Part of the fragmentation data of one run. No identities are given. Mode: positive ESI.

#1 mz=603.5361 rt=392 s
107.9688:136
257.9612:133
269.8629:120
295.8983:114
313.0111:114
341.0011:104
381.2934:211
416.2025:149
504.0332:107
516.7471:136
538.2758:123
555.0043:120
601.5179:999
603.5347:272

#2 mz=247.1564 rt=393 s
80.9451:133
93.0670:49
124.0857:999
125.0899:125
189.1115:66
204.9912:37
230.1367:110

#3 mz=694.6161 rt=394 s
90.9743:311
123.0442:156
191.9024:182
196.8524:160
237.1084:160
320.9308:156
392.3234:281
439.3244:255
559.5179:169
675.5953:264
676.6006:212
692.5843:160
692.7191:156
694.6198:999

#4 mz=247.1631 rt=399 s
80.9453:204
117.9641:86
124.0864:999
125.0888:148
129.9836:88
144.0050:58
165.1122:70
184.9697:49
205.9244:72
206.1417:132
230.1122:53
247.1651:104

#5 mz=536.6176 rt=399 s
137.0505:93
191.8904:148
196.8649:140
281.2966:118
282.2770:431
283.2815:162
299.3025:241
351.1826:93
381.8015:154
408.7965:112
409.2675:102
489.8176:112
507.8182:123
536.6111:999

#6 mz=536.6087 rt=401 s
175.0624:77
190.9028:127
198.8578:91
281.2978:153
282.2796:258
282.3132:115
284.2849:95
284.3357:141
284.9763:93
299.3078:240
319.7976:91
453.7918:117
489.8058:165
536.6118:999

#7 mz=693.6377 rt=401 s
192.8988:233
194.0235:276
197.9358:208
206.8953:208
284.8092:208
330.8020:202
348.7884:190
354.2707:214
555.3151:202
632.7585:239
675.5990:999
677.6128:478
691.1434:214
691.4885:251

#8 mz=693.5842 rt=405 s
192.9520:321
201.0363:247
224.0280:216
238.8212:247
327.1587:308
336.9924:210
438.1557:204
442.3199:204
462.0115:204
480.8772:204
519.3826:234
668.0015:247
675.6093:999
676.5979:216

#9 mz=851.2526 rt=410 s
223.0611:350
267.0023:205
281.0519:225
341.0079:164
355.0675:999
356.0755:631
357.0684:221
371.1054:936
372.0992:212
374.0900:171
415.0333:149
429.0910:327
431.0840:251
445.1194:515

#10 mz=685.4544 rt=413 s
136.0447:516
180.0136:516
264.9509:580
312.8442:596
320.9943:629
333.2085:580
340.8962:580
380.7819:548
448.6512:596
504.9029:516
516.7761:548
552.3243:548
683.3506:999
683.5938:644

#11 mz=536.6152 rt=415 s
80.9473:69
210.8890:69
214.8849:62
261.8663:69
282.2765:212
283.2798:60
285.3255:69
299.3068:148
353.3726:59
370.1743:59
453.7909:60
470.8097:81
489.8102:116
536.6133:999

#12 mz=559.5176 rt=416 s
80.9471:105
90.9758:77
99.0438:68
107.9663:115
193.0864:70
206.9002:73
254.8244:66
283.8431:68
315.1376:73
470.1451:81
511.8300:68
557.4438:196
557.4933:109
559.5192:999

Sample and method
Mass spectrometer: maXis
Run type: blank
Title: DrugMetabolism
